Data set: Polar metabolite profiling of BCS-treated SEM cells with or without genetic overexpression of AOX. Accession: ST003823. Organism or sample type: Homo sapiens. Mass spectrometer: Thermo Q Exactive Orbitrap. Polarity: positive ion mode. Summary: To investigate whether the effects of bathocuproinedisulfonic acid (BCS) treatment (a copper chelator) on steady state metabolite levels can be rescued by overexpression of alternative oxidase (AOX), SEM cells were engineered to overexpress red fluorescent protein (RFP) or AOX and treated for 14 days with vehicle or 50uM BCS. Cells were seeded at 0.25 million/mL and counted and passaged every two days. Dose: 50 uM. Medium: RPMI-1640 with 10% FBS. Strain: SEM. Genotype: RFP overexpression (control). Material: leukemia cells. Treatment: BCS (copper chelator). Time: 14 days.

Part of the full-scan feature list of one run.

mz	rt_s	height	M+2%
221.091	390	1.8e5	-
139.048	390	7.5e4	-
186.112	390	6.2e4	-
396.965	390	5.3e4	-
681.475	390	4.4e4	-
820.910	390	4.4e4	-
270.102	390	4.3e4	-
773.965	390	4.1e4	-
788.936	390	3.8e4	-
806.933	390	3.8e4	-
235.912	390	3.7e4	-
138.054	391	1.3e5	-
235.153	391	4.7e4	-
128.107	391	4.5e4	-
177.112	391	4.3e4	-
182.190	391	4.0e4	-
315.121	391	3.9e4	-
71.085	391	3.9e4	-
326.252	391	3.8e4	-
252.049	391	3.6e4	-
258.169	391	3.6e4	-
175.148	391	3.4e4	-
274.066	393	5.5e4	-
178.086	393	5.2e4	-
233.914	393	4.6e4	-
232.081	393	4.3e4	-
185.067	393	4.3e4	-
137.096	393	3.7e4	-
391.001	394	5.0e4	-
112.075	394	4.3e4	-
118.122	396	1.8e5	-
124.024	396	6.6e4	-
159.076	396	4.4e4	-
360.015	396	4.0e4	-
150.055	397	6.2e4	-
400.252	397	4.1e4	-
96.044	397	4.0e4	-
308.117	397	3.6e4	-
386.987	397	3.5e4	-
189.993	397	3.4e4	-
375.006	399	1.1e5	-
772.962	399	9.4e4	-
282.119	399	4.6e4	-
150.000	399	4.2e4	-
90.091	400	2.5e5	-
359.011	400	2.3e5	-
373.998	400	3.7e4	-
178.122	402	4.7e5	-
304.050	402	2.5e5	-
182.027	402	1.9e5	-
722.503	402	6.9e4	-
150.112	403	3.7e4	-
191.066	405	3.0e5	-
124.024	405	7.5e4	-
135.030	405	5.3e4	-
302.242	405	4.0e4	-
136.075	405	3.4e4	-
241.092	406	6.3e4	-
153.060	408	3.4e5	-
408.969	408	1.5e5	-
203.175	408	1.3e5	-
204.134	408	7.7e4	-
155.056	408	6.5e4	-
144.029	408	3.7e4	-
133.072	409	1.4e5	-
145.072	409	1.4e5	-
153.053	409	1.2e5	-
190.012	409	1.0e5	-
346.088	409	4.7e4	-
424.943	409	4.5e4	-
248.016	409	4.3e4	-
504.034	409	3.8e4	-
205.104	411	3.5e5	-
173.164	411	1.7e5	-
227.086	412	1.2e5	-
134.081	412	8.9e4	-
261.120	412	6.0e4	-
150.091	412	5.5e4	-
116.107	412	5.4e4	-
345.085	414	2.0e5	-
159.149	414	7.2e4	-
228.097	414	4.0e4	-
413.991	414	3.4e4	-
102.091	415	3.6e4	-
148.097	417	2.3e5	-
230.005	417	6.4e4	-
300.068	417	4.9e4	-
374.985	417	3.8e4	-
142.035	418	5.3e4	-
229.042	418	4.2e4	-
214.032	420	3.5e5	-
222.054	420	6.9e4	-
162.997	420	5.3e4	-
115.123	420	5.1e4	-
236.997	420	4.7e4	-
234.982	420	3.5e4	-
214.143	421	3.7e5	-
367.092	421	1.7e5	-
130.086	421	1.6e5	-
206.077	421	1.3e5	-
174.997	421	9.2e4	-
162.008	421	7.8e4	-
457.302	421	7.4e4	-
255.008	421	7.3e4	-
309.040	421	4.6e4	-
140.002	423	1.5e5	-
185.092	423	1.0e5	-
166.051	423	7.1e4	-
183.061	423	6.7e4	-
112.099	423	4.4e4	-
246.000	423	4.3e4	-
418.959	425	3.6e5	-
165.087	425	3.2e5	-
181.028	425	2.7e5	-
177.088	425	1.0e5	-
210.100	425	6.4e4	-
166.122	425	5.2e4	-
241.079	426	3.0e5	-
124.024	426	1.3e5	-
132.095	426	1.2e5	-
157.133	426	6.7e4	-
89.107	426	3.7e4	-
413.139	428	2.2e5	-
204.043	428	1.7e5	-
410.966	428	1.2e5	-
267.108	428	9.6e4	-
168.076	428	9.3e4	-
362.042	428	8.8e4	-
217.081	428	4.8e4	-
250.091	428	4.0e4	-
140.070	428	3.7e4	-
139.050	429	5.1e5	-
653.099	429	3.9e5	-
189.087	429	3.9e5	-
168.011	429	3.8e5	-
776.958	429	2.8e5	20
754.976	429	2.6e5	-
164.091	429	2.5e5	-
258.107	429	1.6e5	-
203.102	429	1.6e5	-
280.089	429	1.4e5	-
600.072	429	1.4e5	-
227.063	429	1.3e5	-
228.097	429	1.1e5	-
128.070	429	1.0e5	-
84.044	429	9.7e4	-
141.066	429	9.0e4	-
172.060	429	8.7e4	-
202.071	429	8.6e4	-
184.060	429	7.7e4	-
433.136	429	7.5e4	-
188.055	429	7.3e4	-
142.086	429	6.7e4	-
167.081	429	6.4e4	-
371.190	429	6.4e4	-
784.949	429	6.2e4	-
792.931	429	5.9e4	-
126.055	429	5.9e4	-
198.087	429	5.7e4	-
158.081	429	5.3e4	-
201.087	429	5.3e4	-
445.381	429	5.2e4	-
271.092	429	4.9e4	-
211.096	429	4.2e4	-
220.117	429	3.9e4	-
261.144	431	4.2e5	-
351.026	431	3.1e5	-
348.992	431	2.1e5	-
217.118	431	2.0e5	-
559.994	431	2.0e5	38
157.060	431	1.6e5	-
205.081	431	1.5e5	-
144.065	431	1.2e5	-
275.087	431	1.2e5	-
158.027	431	1.1e5	-
258.096	431	8.8e4	-
230.113	431	8.5e4	-
315.142	431	7.7e4	-
309.128	431	7.5e4	-
524.041	431	7.3e4	-
354.037	431	6.9e4	-
165.065	431	6.0e4	-
245.076	431	6.0e4	-
173.092	431	5.6e4	-
131.060	431	4.8e4	-
246.133	431	4.7e4	-
156.065	431	4.3e4	-
156.076	431	4.2e4	-
207.062	432	5.1e5	-
542.959	432	5.0e5	-
123.096	432	3.3e5	-
558.929	432	2.4e5	-
187.107	432	2.3e5	-
176.037	432	1.9e5	-
283.079	432	1.9e5	-
302.085	432	1.7e5	-
640.030	432	1.2e5	-
222.097	432	1.2e5	-
303.081	432	1.2e5	-
127.050	432	8.9e4	-
